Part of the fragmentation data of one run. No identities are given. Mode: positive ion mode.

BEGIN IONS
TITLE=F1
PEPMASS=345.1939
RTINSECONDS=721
93.0703 44
105.0702 44
107.0864 20
119.0856 17
121.0648 44
121.1006 88
131.0856 100
145.1003 14
149.0959 94
150.0975 12
157.1016 21
171.1165 19
267.1749 13
277.1580 20
END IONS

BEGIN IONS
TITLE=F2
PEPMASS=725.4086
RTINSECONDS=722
121.0653 2
131.0862 4
239.1793 3
267.1752 6
285.1845 3
295.1691 100
296.1724 18
297.1787 2
299.2013 9
313.1783 4
327.1952 75
328.1992 17
345.2061 16
346.2109 3
END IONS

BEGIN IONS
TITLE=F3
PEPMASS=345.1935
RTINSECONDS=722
93.0700 41
105.0699 44
107.0857 21
119.0860 18
121.0647 44
121.1009 99
131.0858 100
132.0883 11
145.1010 13
149.0961 97
157.1026 21
171.1155 19
267.1731 12
277.1610 17
END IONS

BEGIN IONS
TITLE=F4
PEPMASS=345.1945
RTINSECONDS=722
93.0692 45
105.0700 43
107.0843 22
119.0843 19
121.0648 46
121.1006 91
131.0852 100
147.1173 12
149.0958 95
150.0977 11
157.1007 22
171.1173 19
267.1767 11
277.1580 20
END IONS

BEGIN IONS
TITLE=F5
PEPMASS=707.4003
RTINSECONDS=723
149.0944 6
239.1789 4
240.1987 7
249.1497 4
267.1736 11
295.1685 100
296.1729 20
299.2031 11
313.1800 5
327.1939 34
328.1992 10
345.2073 15
361.2028 4
629.3866 4
END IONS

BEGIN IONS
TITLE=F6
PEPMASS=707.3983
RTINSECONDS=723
131.0852 6
213.1581 6
267.1782 14
277.1566 5
285.1812 5
295.1685 100
296.1683 20
299.1973 12
313.1773 6
327.1989 31
328.1998 9
345.2108 5
347.1946 5
675.4323 5
END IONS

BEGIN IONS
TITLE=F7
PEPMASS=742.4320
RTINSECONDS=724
267.1763 4
295.1645 49
296.1749 11
299.2010 9
313.1939 3
327.1960 100
328.2002 20
329.2096 6
345.2046 80
346.2113 25
363.2179 18
364.2170 5
380.2437 32
381.2418 10
END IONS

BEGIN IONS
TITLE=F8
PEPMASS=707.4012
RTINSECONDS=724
131.0880 8
239.1870 9
267.1685 13
285.1898 10
285.2265 7
295.1684 100
296.1720 17
297.1777 6
299.1954 8
313.1785 9
327.1949 32
328.2030 9
329.2133 5
345.2075 8
END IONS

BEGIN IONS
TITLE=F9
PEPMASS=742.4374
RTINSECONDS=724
295.1683 38
296.1760 11
299.1989 8
313.1810 6
327.1938 100
328.1992 20
329.2060 3
345.2044 64
346.2088 13
347.2255 6
363.2162 15
364.2198 4
380.2445 31
381.2529 7
END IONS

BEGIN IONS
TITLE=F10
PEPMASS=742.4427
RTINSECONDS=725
267.1771 5
285.1807 5
295.1685 36
296.1713 9
299.2116 9
313.1834 5
327.1959 100
328.1976 24
345.2069 75
346.2111 13
363.2198 15
380.2406 38
381.2414 9
382.2485 4
END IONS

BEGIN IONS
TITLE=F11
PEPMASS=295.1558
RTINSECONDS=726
79.0547 13
91.0551 12
93.0707 56
105.0692 47
107.0855 25
121.0642 64
121.1014 59
131.0853 83
132.0907 9
143.0845 9
149.0967 100
150.0988 8
171.1155 11
199.1130 10
END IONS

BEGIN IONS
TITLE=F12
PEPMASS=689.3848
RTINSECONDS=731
121.0660 7
131.0847 6
213.1370 5
239.1876 5
247.1579 5
267.1761 12
277.1590 5
295.1671 100
296.1724 22
299.2116 9
327.1947 46
328.1954 9
328.2402 7
345.1989 5
END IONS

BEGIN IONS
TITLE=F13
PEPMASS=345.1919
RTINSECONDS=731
93.0694 47
105.0699 36
107.0854 19
119.0863 21
121.0649 56
121.1006 95
122.1052 13
131.0854 100
132.0880 15
149.0961 98
150.0990 13
157.1026 18
171.1171 21
277.1571 18
END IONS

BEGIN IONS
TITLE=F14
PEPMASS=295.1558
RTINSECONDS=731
79.0534 19
91.0543 18
93.0713 46
105.0698 34
107.0851 23
119.0834 11
121.0648 63
121.1008 54
131.0861 73
132.0863 12
143.0837 14
149.0953 100
150.0982 14
171.1147 12
END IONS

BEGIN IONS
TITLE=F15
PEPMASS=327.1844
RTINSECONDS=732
93.0702 44
105.0696 28
107.0838 15
119.0864 9
121.0623 30
121.1011 100
122.1070 10
131.0879 49
149.0965 62
150.0964 8
171.1170 11
249.1625 8
267.1739 9
277.1487 10
END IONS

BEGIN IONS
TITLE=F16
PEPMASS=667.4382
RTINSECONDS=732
121.0696 6
131.0835 8
201.0839 6
267.1803 18
268.1787 6
277.1652 5
295.1687 100
296.1695 20
297.1781 6
299.2224 9
313.1811 5
327.1968 54
328.1955 13
345.2119 10
END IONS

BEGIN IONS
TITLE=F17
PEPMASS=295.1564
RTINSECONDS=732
79.0529 18
91.0541 7
93.0696 52
105.0700 41
107.0849 20
119.0831 8
121.0651 53
121.1012 48
131.0855 76
132.0881 7
143.0876 8
149.0958 100
150.1018 7
171.1189 12
END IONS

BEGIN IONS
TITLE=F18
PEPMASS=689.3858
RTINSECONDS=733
121.0679 5
131.0858 9
239.1767 4
267.1732 8
277.1530 4
285.1915 4
295.1688 100
296.1738 21
297.1776 4
299.1982 8
313.1750 5
327.1964 37
328.1955 8
345.2118 5
END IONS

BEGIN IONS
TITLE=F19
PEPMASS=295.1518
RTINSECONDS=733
79.0545 31
91.0550 13
93.0692 80
105.0701 35
107.0860 26
119.0859 17
121.0659 60
121.0995 77
131.0861 98
132.0893 13
143.0824 13
149.0965 100
150.0985 19
171.1171 14
END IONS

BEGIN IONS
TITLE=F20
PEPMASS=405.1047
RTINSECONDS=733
86.1025 15
183.0373 13
277.0932 13
301.2628 15
341.0628 14
344.0916 22
347.0769 41
348.0807 15
359.0991 21
372.0816 72
375.0735 92
376.0617 22
389.0779 33
390.0955 100
END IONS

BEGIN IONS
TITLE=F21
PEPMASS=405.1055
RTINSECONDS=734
329.0594 9
343.0721 14
344.1008 15
347.0745 18
348.0756 13
359.0771 20
360.1231 14
361.0973 9
372.0880 39
375.0714 100
376.0729 29
389.0955 9
390.0944 92
391.1017 17
END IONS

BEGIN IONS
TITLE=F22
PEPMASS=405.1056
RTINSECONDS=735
329.0610 5
341.0645 10
344.0478 7
344.0889 14
347.0782 28
357.0592 8
359.0777 23
372.0821 39
373.0942 7
375.0724 84
376.0703 12
389.0881 16
390.0900 100
391.0968 16
END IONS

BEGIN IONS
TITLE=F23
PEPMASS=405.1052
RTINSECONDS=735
329.0631 10
341.0607 9
343.0380 12
344.0872 16
347.0742 25
357.0546 9
359.0815 23
360.0815 11
372.0802 45
375.0712 100
376.0770 21
389.0881 27
390.0948 100
391.1003 16
END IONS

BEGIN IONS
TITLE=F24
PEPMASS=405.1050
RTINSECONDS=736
343.0377 9
344.0891 15
347.0755 41
348.0818 7
357.0563 10
359.0782 20
360.0776 6
372.0857 42
373.0892 9
375.0716 92
376.0665 18
389.0813 20
390.0961 100
391.0966 27
END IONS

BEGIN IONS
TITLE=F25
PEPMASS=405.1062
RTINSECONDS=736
341.0674 14
344.0862 16
347.0728 28
357.0613 7
359.0822 18
360.0812 11
361.1075 7
372.0782 45
373.0791 13
375.0696 99
376.0711 20
389.0877 19
390.0954 100
391.0960 24
END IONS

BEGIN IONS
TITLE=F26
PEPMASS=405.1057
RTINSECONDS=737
344.0887 17
345.1003 5
347.0749 29
348.0780 5
357.0569 10
359.0767 19
360.0749 7
372.0856 45
373.0865 15
375.0718 100
376.0753 15
389.0877 19
390.0933 81
391.0965 25
END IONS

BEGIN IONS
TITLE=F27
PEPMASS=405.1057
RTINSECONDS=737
341.0600 7
343.0510 8
344.0885 13
347.0750 38
357.0626 11
359.0677 22
361.0894 7
372.0843 46
373.0880 12
375.0717 100
376.0735 20
389.0837 20
390.0955 93
391.0921 22
END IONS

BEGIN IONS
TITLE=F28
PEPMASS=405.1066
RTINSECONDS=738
329.0896 8
341.0664 10
344.0837 12
345.0861 9
347.0764 29
357.0568 8
359.0802 22
372.0848 51
373.0844 16
375.0703 88
376.0793 20
389.0910 21
390.0966 100
391.0962 21
END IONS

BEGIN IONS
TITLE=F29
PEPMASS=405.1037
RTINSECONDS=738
329.0714 9
341.0583 14
344.0864 16
345.0964 10
347.0758 52
357.0623 10
359.0723 16
372.0820 53
373.0934 16
375.0739 100
376.0743 18
389.0867 24
390.0970 91
391.0996 23
END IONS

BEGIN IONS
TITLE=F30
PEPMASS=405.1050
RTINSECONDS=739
341.0563 9
344.0859 13
347.0789 34
348.0753 9
357.0542 17
359.0685 17
372.0852 58
373.0802 14
375.0688 100
375.1598 13
376.0779 20
389.0822 34
390.0918 99
391.0943 17
END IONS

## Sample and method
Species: Eremophila incisa
Acquired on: micrOTOF-Q II
Sample: material: leaf extract; setting: eremean; phylogenetic clade: h12
Title: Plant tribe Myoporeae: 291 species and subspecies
